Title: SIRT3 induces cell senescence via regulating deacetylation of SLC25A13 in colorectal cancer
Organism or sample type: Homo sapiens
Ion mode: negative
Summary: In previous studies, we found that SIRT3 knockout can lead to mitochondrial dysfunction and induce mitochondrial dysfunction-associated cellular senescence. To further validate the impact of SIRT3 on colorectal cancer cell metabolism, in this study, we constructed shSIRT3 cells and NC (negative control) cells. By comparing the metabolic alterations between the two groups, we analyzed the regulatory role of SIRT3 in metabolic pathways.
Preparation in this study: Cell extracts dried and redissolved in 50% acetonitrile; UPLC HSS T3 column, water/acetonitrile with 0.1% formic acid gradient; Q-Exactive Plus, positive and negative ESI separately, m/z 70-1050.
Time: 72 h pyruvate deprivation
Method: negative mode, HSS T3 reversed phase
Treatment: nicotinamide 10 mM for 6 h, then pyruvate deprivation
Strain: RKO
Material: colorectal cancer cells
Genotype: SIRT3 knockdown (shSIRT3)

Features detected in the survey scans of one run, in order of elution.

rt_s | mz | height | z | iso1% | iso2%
587 | 145.085 | 7.4e5 | - | - | -
587 | 92.927 | 4.2e5 | - | - | -
587 | 482.787 | 3.0e5 | - | - | -
588 | 188.931 | 1.1e6 | - | - | -
588 | 308.863 | 1.1e6 | - | - | -
588 | 349.866 | 7.0e5 | 1 | 18 | -
588 | 310.863 | 4.8e5 | - | - | -
588 | 136.908 | 2.8e5 | - | - | -
588 | 355.848 | 2.2e5 | - | - | -
588 | 186.932 | 2.1e5 | - | - | -
588 | 404.844 | 2.0e5 | - | - | -
588 | 245.894 | 1.7e5 | - | - | -
589 | 401.076 | 2.9e5 | - | - | -
589 | 272.113 | 2.2e5 | - | - | -
590 | 232.930 | 4.7e5 | - | - | -
590 | 342.853 | 2.1e5 | - | - | -
590 | 200.091 | 1.8e5 | - | - | -
590 | 105.044 | 1.7e5 | - | - | -
590 | 421.185 | 1.6e5 | - | - | -
591 | 338.858 | 1.5e6 | - | - | -
591 | 335.860 | 4.4e5 | - | - | -
592 | 269.130 | 4.8e5 | - | - | -
592 | 511.790 | 2.1e5 | - | - | -
593 | 556.231 | 1.7e6 | 1 | 28 | -
593 | 359.127 | 7.7e5 | 1 | 18 | -
593 | 88.986 | 2.6e5 | - | - | -
594 | 602.309 | 1.6e6 | 1 | 31 | -
594 | 338.011 | 5.0e5 | - | - | -
594 | 326.829 | 3.8e5 | - | - | -
594 | 339.837 | 3.2e5 | - | - | -
594 | 163.038 | 2.2e5 | - | - | -
595 | 201.112 | 1.8e6 | 1 | 12 | -
595 | 104.024 | 2.2e5 | - | - | -
596 | 260.092 | 2.0e6 | 1 | 15 | -
596 | 189.930 | 9.3e5 | 1 | 13 | -
596 | 177.911 | 3.3e5 | - | - | -
596 | 192.931 | 2.2e5 | - | - | -
596 | 187.005 | 2.2e5 | - | - | -
596 | 312.858 | 1.9e5 | - | - | -
596 | 474.226 | 1.7e5 | - | - | -
